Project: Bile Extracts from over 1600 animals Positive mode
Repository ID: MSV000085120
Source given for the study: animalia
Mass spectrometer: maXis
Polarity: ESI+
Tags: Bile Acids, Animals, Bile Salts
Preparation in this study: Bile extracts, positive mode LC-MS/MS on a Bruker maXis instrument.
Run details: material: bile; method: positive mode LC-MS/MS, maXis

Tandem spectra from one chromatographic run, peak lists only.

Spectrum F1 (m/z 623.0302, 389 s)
mz,intensity
623.0303,100
540.0070,91
558.0196,37
477.9859,33
393.9700,27
455.9871,26
475.9925,23
415.9664,16
331.9531,15
413.9789,14

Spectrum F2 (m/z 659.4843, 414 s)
mz,intensity
333.2385,100
261.1443,72
331.2203,44
221.1167,38
349.2307,30
220.1389,21
348.2840,15
334.2460,15
350.2357,13
262.1489,11

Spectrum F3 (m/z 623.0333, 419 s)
mz,intensity
540.0045,100
623.0309,92
477.9906,51
558.0181,37
393.9710,29
475.9949,23
455.9874,23
415.9703,17
413.9810,17
541.0077,14

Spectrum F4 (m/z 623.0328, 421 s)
mz,intensity
623.0356,100
540.0061,89
477.9926,38
558.0163,31
413.9767,22
393.9706,21
455.9892,21
415.9732,17
475.9926,15
331.9540,13

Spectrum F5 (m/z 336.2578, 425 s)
mz,intensity
279.0737,100
297.0847,91
264.0460,7
277.0800,6
239.0606,3
298.0881,3
210.0880,3
259.0716,2
259.0393,2
296.9970,2

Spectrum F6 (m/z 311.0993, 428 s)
mz,intensity
279.0734,100
311.1013,20
280.0774,15
264.0487,8
259.0645,4
210.0770,3
239.0607,2
291.0882,1
281.0792,1
257.0617,1

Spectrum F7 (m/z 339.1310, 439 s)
mz,intensity
279.0721,100
297.0809,75
298.0863,15
280.0688,14
297.0436,12
339.1286,10
257.0671,7
107.0883,5
265.0464,5
259.0605,4

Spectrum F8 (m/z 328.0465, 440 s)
mz,intensity
328.0452,100
313.0259,90
310.0371,42
278.0632,37
309.0302,17
283.0462,17
314.0238,16
241.0381,14
295.0117,12
265.0529,10

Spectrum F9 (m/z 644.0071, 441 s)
mz,intensity
333.2412,100
644.0042,25
375.2240,15
331.2291,13
334.2379,12
333.1849,9
297.0898,8
200.9506,7
331.1802,7
264.2706,6

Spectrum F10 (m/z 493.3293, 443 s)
mz,intensity
493.3239,100
184.0729,42
104.1028,13
125.0026,7
188.0748,6
349.2288,5
491.4380,5
255.0940,5
185.0933,5
193.0449,5

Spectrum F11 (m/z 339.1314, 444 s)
mz,intensity
279.0746,100
297.0809,90
298.0820,23
280.0713,18
259.0786,11
279.0135,8
210.0845,8
277.0833,6
297.0138,6
100.0708,6

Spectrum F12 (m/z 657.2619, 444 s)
mz,intensity
360.0161,100
361.0270,47
359.0089,37
362.0259,21
328.0492,17
329.0417,16
639.2431,15
309.0348,10
333.2187,10
184.0662,9

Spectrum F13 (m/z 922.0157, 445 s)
mz,intensity
922.0065,100
325.2089,8
421.2434,8
436.1938,7
140.0704,6
165.1019,6
226.9513,5
184.0815,5
304.9890,5
499.3868,5

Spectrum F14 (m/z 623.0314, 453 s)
mz,intensity
540.0069,100
623.0316,69
297.0830,52
477.9883,35
558.0186,30
393.9698,21
475.9929,18
455.9868,15
415.9683,14
331.9545,12

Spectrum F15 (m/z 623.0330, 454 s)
mz,intensity
623.0338,100
540.0076,95
477.9894,49
475.9932,30
297.0865,30
558.0172,30
393.9728,26
415.9709,25
455.9877,24
541.0097,17

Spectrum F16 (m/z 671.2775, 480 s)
mz,intensity
360.0174,100
184.0715,51
359.0133,31
361.0317,28
329.0547,26
293.2431,15
329.2407,14
653.2636,14
309.0327,13
345.0071,12

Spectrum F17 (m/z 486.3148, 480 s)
mz,intensity
286.1760,100
330.1660,49
298.1390,24
188.0660,19
287.1808,16
331.1738,12
344.1823,11
312.1557,6
202.0428,5
299.1479,4

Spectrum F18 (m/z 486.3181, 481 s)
mz,intensity
286.1766,100
300.1937,92
330.1637,42
188.0666,28
298.1432,20
287.1781,16
301.1887,12
331.1642,9
176.0751,7
332.1684,7

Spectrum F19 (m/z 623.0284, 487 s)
mz,intensity
623.0339,100
540.0074,92
477.9908,36
558.0173,26
393.9687,23
475.9994,17
455.9890,15
541.0137,14
415.9669,14
331.9521,13

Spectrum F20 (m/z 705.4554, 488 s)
mz,intensity
184.0739,100
209.1149,52
185.0801,22
263.1263,15
360.0242,10
328.0477,10
329.2496,8
226.9464,8
186.0727,7
293.1922,7

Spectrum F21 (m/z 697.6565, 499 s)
mz,intensity
360.3206,100
184.0731,75
361.3235,29
226.9487,14
361.2853,10
401.0258,8
200.9575,6
184.8880,5
218.9257,5
104.1113,4

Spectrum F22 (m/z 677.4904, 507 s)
mz,intensity
235.1303,100
200.9532,91
209.1154,77
265.1394,59
221.1131,39
365.2253,28
236.1351,23
333.2401,22
184.0786,17
226.9490,17

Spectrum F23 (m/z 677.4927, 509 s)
mz,intensity
200.9512,100
221.1107,45
235.1274,42
209.1179,41
265.1405,25
333.2332,23
295.1562,21
365.2263,20
236.1368,15
277.1477,14

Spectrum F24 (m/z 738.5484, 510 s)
mz,intensity
738.5547,100
184.0710,11
200.9480,7
226.9535,6
135.0056,5
360.0209,5
221.1114,4
270.9767,4
144.0981,3
378.9170,3

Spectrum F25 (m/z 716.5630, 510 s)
mz,intensity
264.2699,100
184.0723,52
265.2763,30
282.2785,23
252.2663,20
518.5088,15
253.2663,13
200.9514,12
536.5101,12
506.4894,11

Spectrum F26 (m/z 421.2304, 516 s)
mz,intensity
421.2285,100
146.9807,77
321.1403,72
221.0543,43
203.0445,21
322.1367,10
141.0926,9
216.9221,5
164.9860,5
241.1770,4

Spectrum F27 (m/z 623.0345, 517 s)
mz,intensity
540.0048,100
623.0317,89
477.9865,45
558.0198,35
393.9641,24
415.9702,23
455.9828,22
413.9718,16
331.9505,15
226.9573,14

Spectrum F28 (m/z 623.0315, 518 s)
mz,intensity
540.0044,100
623.0338,73
558.0222,46
477.9879,37
393.9712,25
475.9902,25
541.0073,18
331.9579,15
415.9714,14
455.9880,14

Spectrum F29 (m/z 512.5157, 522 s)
mz,intensity
512.5203,100
256.2617,5
228.1925,4
200.9525,3
202.9073,3
510.4537,3
256.1672,3

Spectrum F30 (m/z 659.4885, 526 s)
mz,intensity
261.1453,100
265.1391,37
659.4887,31
657.4835,27
331.2215,22
200.9557,16
235.1356,14
351.2502,12
332.2210,12
262.1534,11

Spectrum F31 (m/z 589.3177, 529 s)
mz,intensity
297.0823,100
279.0761,26
298.0900,12
297.0155,7
200.9518,4
218.9231,3
191.1421,3
277.2062,3
190.9237,3
299.0974,3

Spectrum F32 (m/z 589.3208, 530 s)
mz,intensity
297.0838,100
279.0722,31
298.0847,19
200.9515,7
216.9200,7
299.0831,4
280.0715,4
277.2073,3
140.0671,3
121.1043,3

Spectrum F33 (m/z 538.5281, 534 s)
mz,intensity
538.5339,100
200.9516,26
218.9197,6
216.9295,4
311.3004,4
454.7863,3
471.3318,3
264.2724,3
276.8932,3
278.8773,3

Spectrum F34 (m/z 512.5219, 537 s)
mz,intensity
512.5165,100
264.2677,91
236.2391,74
224.2357,15
237.2423,15
250.2553,13
265.2735,13
282.2673,10
254.2446,10
283.2765,9

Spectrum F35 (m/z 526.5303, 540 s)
mz,intensity
526.5365,100
135.0026,9
252.8736,8
524.5220,7
184.8881,5
524.4805,4
184.0747,4
208.8832,4
120.9634,3

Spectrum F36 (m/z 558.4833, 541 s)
mz,intensity
558.4819,100
216.9232,32
158.9651,21
226.9504,17
218.9207,6
264.2722,5
278.2736,5
200.9509,5
221.9259,5
159.0295,5

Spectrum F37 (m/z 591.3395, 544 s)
mz,intensity
297.0822,100
279.0735,22
298.0867,17
297.0202,5
200.9521,4
280.0709,3
135.0049,3
226.9543,2
257.0814,2
158.9611,2

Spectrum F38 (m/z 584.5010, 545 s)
mz,intensity
584.4960,100
158.9602,8
200.9506,7
135.0014,6
252.8761,6
264.2704,6
244.9804,5
566.5122,4
196.8695,4
184.8899,4

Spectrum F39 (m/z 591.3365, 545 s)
mz,intensity
297.0831,100
279.0705,23
298.0865,14
200.9541,9
280.0827,4
135.0059,3
216.9247,3
190.9261,3
279.0328,3
298.0397,3

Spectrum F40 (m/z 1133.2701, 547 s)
mz,intensity
1133.2842,100
226.9530,61
158.9618,24
584.5012,22
355.0714,19
200.9518,18
218.9157,16
356.0634,14
429.0869,14
270.9765,14

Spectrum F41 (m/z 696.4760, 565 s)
mz,intensity
560.5003,100
561.5062,35
562.5107,10
560.4053,10
226.9523,6
200.9601,3
216.9243,3
158.9622,2
226.9228,2
569.3804,2

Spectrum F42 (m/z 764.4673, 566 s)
mz,intensity
226.9536,100
158.9647,64
560.4962,35
216.9136,12
561.4899,10
218.9187,10
354.8952,6
200.9532,5
216.8882,5
184.0628,5

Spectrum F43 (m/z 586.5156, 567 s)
mz,intensity
586.5117,100
200.9527,6
226.9482,6
333.2297,5
216.9246,5
333.1935,4
247.0084,4
184.8844,3
334.2415,3
176.0632,3

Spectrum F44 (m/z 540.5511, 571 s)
mz,intensity
540.5497,100
264.2660,30
200.9527,25
282.2776,10
538.5375,10
135.0016,8
265.2732,8
218.9200,5
252.2597,4
150.9333,4

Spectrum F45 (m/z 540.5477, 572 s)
mz,intensity
540.5482,100
200.9501,36
264.2696,35
538.5376,11
135.0038,9
256.2657,6
282.2825,6
252.2675,5
216.9209,4
265.2665,4

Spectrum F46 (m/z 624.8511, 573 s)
mz,intensity
622.0287,100
623.0339,26
226.9494,24
216.9205,23
539.9984,15
158.9613,15
218.9202,11
477.9967,7
200.9528,6
393.9740,5

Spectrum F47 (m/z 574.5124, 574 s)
mz,intensity
574.5114,100
216.9262,9
176.0646,8
200.9499,6
218.9144,5
226.9525,5
319.2248,5
572.5828,5
312.0468,4
244.0635,4

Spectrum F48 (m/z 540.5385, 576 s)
mz,intensity
540.5458,100
200.9501,16
284.2955,12
266.2812,10
135.0014,9
264.2730,9
256.2618,8
522.5138,7
538.5276,5
522.4733,4

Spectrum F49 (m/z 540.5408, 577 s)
mz,intensity
540.5463,100
200.9551,27
256.2602,13
284.2917,12
264.2697,10
135.0021,10
538.5197,7
522.5178,5
523.5187,4
266.2873,4

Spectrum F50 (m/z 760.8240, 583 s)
mz,intensity
226.9507,100
216.9224,48
352.8959,19
158.9664,18
200.9523,15
218.9205,15
420.8765,14
421.2340,9
362.9259,8
422.8636,7

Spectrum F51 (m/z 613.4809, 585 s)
mz,intensity
331.2253,100
216.9245,58
613.4827,55
135.0043,51
158.9644,30
226.9551,29
332.2261,23
333.2359,19
200.9488,13
218.9193,13

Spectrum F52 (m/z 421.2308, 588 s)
mz,intensity
421.2290,100
321.1408,88
146.9817,76
221.0546,54
158.9647,36
203.0385,12
216.9137,10
322.1463,8
226.9515,7
241.1792,5

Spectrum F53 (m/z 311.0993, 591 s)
mz,intensity
279.0721,100
280.0757,17
264.0520,11
259.0648,4
239.0617,4
176.0590,3
257.0704,3
278.9901,3
281.0767,2
210.0788,2

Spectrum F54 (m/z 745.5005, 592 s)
mz,intensity
200.9524,100
685.4307,38
226.9562,29
270.9759,29
336.9247,23
216.9229,20
135.0022,19
686.4302,19
352.8940,12
687.4386,11

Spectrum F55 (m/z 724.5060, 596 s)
mz,intensity
685.4330,100
588.5294,37
686.4376,35
589.5354,20
687.4432,5
590.5421,3
226.9546,3
685.2079,2
216.9242,2
588.4018,2

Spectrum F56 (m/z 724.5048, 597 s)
mz,intensity
685.4327,100
588.5280,47
686.4398,34
589.5309,21
226.9513,9
687.4423,7
216.9191,7
588.4441,6
590.5282,4
200.9546,2

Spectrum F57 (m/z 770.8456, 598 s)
mz,intensity
226.9501,100
158.9618,17
362.9218,13
294.9361,7
227.9598,5
430.9072,5
216.9236,5
200.9512,5
218.9147,3
588.5176,3

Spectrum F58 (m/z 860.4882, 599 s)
mz,intensity
226.9519,100
158.9633,31
588.5268,17
216.9189,9
270.9769,8
589.5323,6
200.9567,6
134.9980,5
362.9233,5
227.9506,5

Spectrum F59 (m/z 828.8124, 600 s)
mz,intensity
226.9498,100
216.9231,64
352.8948,37
218.9193,29
420.8857,21
362.9251,19
294.9430,17
488.8561,15
354.8954,12
284.9149,11

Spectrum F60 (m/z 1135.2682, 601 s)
mz,intensity
226.9507,100
1135.2793,46
1133.2837,44
362.9227,25
294.9387,20
430.9058,20
158.9689,19
1133.1859,18
135.0066,14
588.5267,13
